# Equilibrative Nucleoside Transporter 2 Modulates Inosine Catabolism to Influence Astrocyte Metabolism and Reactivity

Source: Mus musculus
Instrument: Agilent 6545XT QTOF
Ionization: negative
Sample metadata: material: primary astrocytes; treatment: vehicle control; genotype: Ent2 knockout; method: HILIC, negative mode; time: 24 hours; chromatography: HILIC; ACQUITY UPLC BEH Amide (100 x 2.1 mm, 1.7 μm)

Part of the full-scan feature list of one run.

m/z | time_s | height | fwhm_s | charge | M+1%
80.9 | 623 | 3.5e2 | 8 | - | -
120.0 | 624 | 3.5e2 | 7 | - | -
372.1 | 625 | 3.3e2 | 21 | - | -
221.0 | 626 | 3.6e2 | 5 | - | -
62.0 | 627 | 3.5e2 | 14 | - | -
347.1 | 628 | 2.8e2 | 7 | - | -
467.0 | 628 | 2.9e2 | 11 | - | -
544.4 | 629 | 3.4e2 | 15 | - | -
344.0 | 630 | 2.7e2 | 8 | - | -
456.1 | 630 | 3.2e2 | 7 | - | -
83.0 | 631 | 3.4e2 | 10 | - | -
237.6 | 631 | 3.4e2 | 4 | - | -
373.1 | 631 | 2.9e2 | 3 | - | -
111.0 | 633 | 3.4e2 | 13 | - | -
97.0 | 633 | 3.1e2 | 21 | - | -
489.7 | 633 | 3.0e2 | 4 | - | -
281.1 | 637 | 2.9e2 | 4 | - | -
467.0 | 637 | 3.4e2 | 11 | - | -
489.7 | 637 | 3.0e2 | 5 | - | -
347.1 | 637 | 3.0e2 | 5 | - | -
344.0 | 638 | 2.9e2 | 5 | - | -
617.1 | 641 | 3.2e2 | 11 | - | -
272.1 | 641 | 2.9e2 | 4 | - | -
456.1 | 642 | 3.3e2 | 5 | - | -
301.0 | 643 | 3.4e2 | 7 | - | -
62.0 | 643 | 3.0e2 | 7 | - | -
208.0 | 644 | 3.1e2 | 7 | - | -
347.1 | 644 | 2.5e2 | 4 | - | -
489.7 | 645 | 2.9e2 | 2 | - | -
361.0 | 645 | 2.8e2 | 4 | - | -
372.1 | 646 | 3.2e2 | 11 | - | -
281.5 | 646 | 3.4e2 | 4 | - | -
489.1 | 646 | 3.3e2 | 4 | - | -
469.4 | 648 | 3.2e2 | 3 | - | -
120.0 | 649 | 3.5e2 | 6 | - | -
467.0 | 650 | 3.4e2 | 10 | - | -
544.8 | 650 | 3.3e2 | 9 | - | -
468.7 | 650 | 3.5e2 | 19 | - | -
608.1 | 652 | 2.7e2 | 4 | - | -
80.9 | 655 | 3.3e2 | 9 | - | -
198.0 | 655 | 2.4e2 | 4 | - | -
301.0 | 655 | 2.9e2 | 14 | - | -
199.0 | 657 | 2.9e2 | 6 | - | -
361.0 | 657 | 2.9e2 | 5 | - | -
623.1 | 658 | 3.4e2 | 4 | - | -
234.9 | 659 | 3.3e2 | 8 | - | -
347.1 | 660 | 3.5e2 | 13 | - | -
372.1 | 661 | 3.2e2 | 17 | - | -
469.4 | 661 | 2.7e2 | 6 | - | -
272.1 | 662 | 3.2e2 | 4 | - | -
116.9 | 663 | 3.4e2 | 7 | - | -
111.0 | 663 | 3.3e2 | 15 | - | -
237.6 | 663 | 3.2e2 | 10 | - | -
97.0 | 664 | 2.9e2 | 4 | - | -
623.1 | 667 | 2.8e2 | 3 | - | -
85.0 | 668 | 3.4e2 | 3 | - | -
344.0 | 668 | 3.5e2 | 4 | - | -
347.1 | 668 | 3.0e2 | 3 | - | -
451.9 | 671 | 2.8e2 | 3 | - | -
347.1 | 672 | 3.5e2 | 11 | - | -
120.0 | 673 | 3.6e2 | 2 | - | -
484.4 | 674 | 3.2e2 | 4 | - | -
116.9 | 674 | 2.9e2 | 5 | - | -
111.0 | 675 | 3.5e2 | 13 | - | -
312.0 | 676 | 2.8e2 | 2 | - | -
282.7 | 676 | 2.5e2 | 6 | - | -
451.7 | 679 | 3.4e2 | 9 | - | -
85.0 | 679 | 3.3e2 | 6 | - | -
395.1 | 679 | 2.9e2 | 4 | - | -
471.2 | 679 | 3.5e2 | 12 | - | -
550.8 | 680 | 2.8e2 | 14 | - | -
66.0 | 683 | 3.2e2 | 5 | - | -
445.0 | 683 | 3.1e2 | 7 | - | -
475.0 | 684 | 3.6e2 | 10 | - | -
474.8 | 685 | 3.0e2 | 11 | - | -
80.9 | 685 | 2.8e2 | 10 | - | -
396.0 | 686 | 2.9e2 | 3 | - | -
304.0 | 687 | 3.3e2 | 7 | - | -
391.1 | 688 | 3.1e2 | 13 | - | -
361.1 | 689 | 3.4e2 | 4 | - | -
617.5 | 691 | 3.3e2 | 15 | - | -
66.0 | 691 | 3.3e2 | 4 | - | -
451.6 | 691 | 3.6e2 | 19 | - | -
495.1 | 691 | 3.1e2 | 6 | - | -
329.1 | 693 | 3.5e2 | 5 | - | -
246.6 | 693 | 2.6e2 | 6 | - | -
474.7 | 694 | 3.1e2 | 10 | - | -
516.6 | 694 | 3.0e2 | 6 | - | -
440.6 | 694 | 3.0e2 | 3 | - | -
361.1 | 694 | 2.6e2 | 2 | - | -
411.1 | 694 | 2.6e2 | 7 | - | -
352.4 | 697 | 3.1e2 | 4 | - | -
616.6 | 697 | 2.4e2 | 4 | - | -
544.1 | 698 | 3.2e2 | 10 | - | -
423.1 | 698 | 2.8e2 | 5 | - | -
397.0 | 698 | 2.3e2 | 4 | - | -
87.0 | 698 | 3.5e2 | 7 | - | -
512.9 | 699 | 3.2e2 | 8 | - | -
62.0 | 699 | 3.3e2 | 13 | - | -
312.1 | 700 | 3.3e2 | 7 | - | -
471.3 | 700 | 3.3e2 | 10 | - | -
478.4 | 701 | 2.8e2 | 5 | - | -
329.1 | 702 | 3.4e2 | 3 | - | -
80.9 | 702 | 3.4e2 | 10 | - | -
345.1 | 704 | 3.6e2 | 5 | - | -
426.6 | 705 | 3.0e2 | 7 | - | -
623.4 | 705 | 2.8e2 | 8 | - | -
617.5 | 706 | 3.6e2 | 20 | - | -
512.6 | 706 | 2.6e2 | 10 | - | -
478.4 | 707 | 3.5e2 | 7 | - | -
156.9 | 707 | 3.4e2 | 9 | - | -
396.4 | 708 | 3.1e2 | 5 | - | -
79.0 | 708 | 3.0e2 | 6 | - | -
617.7 | 708 | 2.9e2 | 5 | - | -
471.6 | 708 | 2.8e2 | 3 | - | -
471.4 | 708 | 3.5e2 | 13 | - | -
381.7 | 710 | 3.0e2 | 5 | - | -
451.9 | 711 | 3.6e2 | 11 | - | -
281.1 | 711 | 3.3e2 | 11 | - | -
456.4 | 713 | 3.5e2 | 5 | - | -
467.6 | 716 | 3.2e2 | 7 | - | -
478.4 | 716 | 3.4e2 | 7 | - | -
237.6 | 716 | 2.8e2 | 4 | - | -
471.3 | 717 | 2.9e2 | 11 | - | -
445.2 | 721 | 2.7e2 | 5 | - | -
483.1 | 721 | 2.8e2 | 3 | - | -
469.4 | 722 | 3.0e2 | 3 | - | -
456.3 | 723 | 3.4e2 | 8 | - | -
617.4 | 724 | 2.9e2 | 2 | - | -
62.0 | 726 | 3.3e2 | 24 | - | -
281.5 | 726 | 3.0e2 | 6 | - | -
484.4 | 726 | 3.3e2 | 13 | - | -
483.1 | 727 | 3.1e2 | 2 | - | -
544.8 | 729 | 3.2e2 | 8 | - | -
617.4 | 730 | 2.8e2 | 3 | - | -
467.3 | 730 | 3.6e2 | 11 | - | -
451.9 | 731 | 3.3e2 | 5 | - | -
372.1 | 731 | 2.7e2 | 13 | - | -
623.1 | 731 | 2.7e2 | 6 | - | -
78.9 | 733 | 3.1e2 | 9 | - | -
463.4 | 734 | 2.8e2 | 3 | - | -
232.9 | 736 | 3.4e2 | 7 | - | -
623.1 | 736 | 2.7e2 | 5 | - | -
617.4 | 737 | 3.2e2 | 4 | - | -
608.1 | 738 | 3.3e2 | 6 | - | -
99.0 | 738 | 2.6e2 | 9 | - | -
77.0 | 739 | 3.2e2 | 2 | - | -
478.4 | 746 | 3.5e2 | 8 | - | -
489.7 | 747 | 2.7e2 | 12 | - | -
466.8 | 748 | 3.2e2 | 5 | - | -
436.1 | 750 | 2.8e2 | 3 | - | -
608.1 | 753 | 2.8e2 | 8 | - | -
73.0 | 754 | 2.8e2 | 7 | - | -
478.4 | 754 | 2.9e2 | 5 | - | -
78.0 | 755 | 3.1e2 | 2 | - | -
283.3 | 755 | 2.8e2 | 5 | - | -
78.9 | 758 | 3.6e2 | 26 | - | -
617.1 | 758 | 3.4e2 | 10 | - | -
78.0 | 766 | 2.6e2 | 8 | - | -
257.9 | 766 | 2.6e2 | 4 | - | -
283.3 | 767 | 3.5e2 | 18 | - | -
113.0 | 776 | 2.4e2 | 5 | - | -
257.9 | 777 | 3.3e2 | 6 | - | -
478.1 | 782 | 3.3e2 | 5 | - | -
69.0 | 785 | 3.3e2 | 14 | - | -
257.9 | 786 | 3.2e2 | 16 | - | -
157.0 | 799 | 2.9e2 | 5 | - | -
483.7 | 806 | 3.5e2 | 8 | - | -
189.0 | 809 | 3.1e2 | 12 | - | -
157.0 | 813 | 2.9e2 | 5 | - | -
417.1 | 815 | 3.2e2 | 8 | - | -
283.3 | 816 | 3.2e2 | 15 | - | -
80.9 | 818 | 3.1e2 | 29 | - | -
157.0 | 819 | 2.7e2 | 3 | - | -
78.9 | 819 | 2.6e2 | 6 | - | -
157.0 | 824 | 3.0e2 | 4 | - | -
217.0 | 824 | 2.8e2 | 6 | - | -
80.9 | 826 | 3.0e2 | 6 | - | -
189.0 | 827 | 3.3e2 | 9 | - | -
283.3 | 831 | 3.0e2 | 10 | - | -
69.0 | 833 | 3.1e2 | 8 | - | -
121.0 | 833 | 3.0e2 | 2 | - | -
83.0 | 837 | 3.6e2 | 11 | - | -
121.0 | 838 | 2.8e2 | 4 | - | -
69.0 | 843 | 3.5e2 | 10 | - | -
121.0 | 848 | 3.4e2 | 4 | - | -
283.3 | 851 | 3.4e2 | 7 | - | -
121.0 | 863 | 3.0e2 | 11 | - | -
69.0 | 877 | 3.3e2 | 19 | - | -
283.3 | 887 | 3.0e2 | 5 | - | -
69.0 | 898 | 2.9e2 | 8 | - | -
121.0 | 900 | 3.2e2 | 9 | - | -
234.0 | 910 | 3.4e2 | 6 | - | -
73.0 | 914 | 3.4e2 | 23 | - | -
121.0 | 914 | 2.9e2 | 5 | - | -
69.0 | 914 | 2.7e2 | 12 | - | -
69.0 | 928 | 3.0e2 | 8 | - | -
234.0 | 930 | 3.1e2 | 9 | - | -
283.3 | 943 | 2.6e2 | 5 | - | -
234.0 | 945 | 2.8e2 | 5 | - | -
69.0 | 950 | 2.7e2 | 4 | - | -
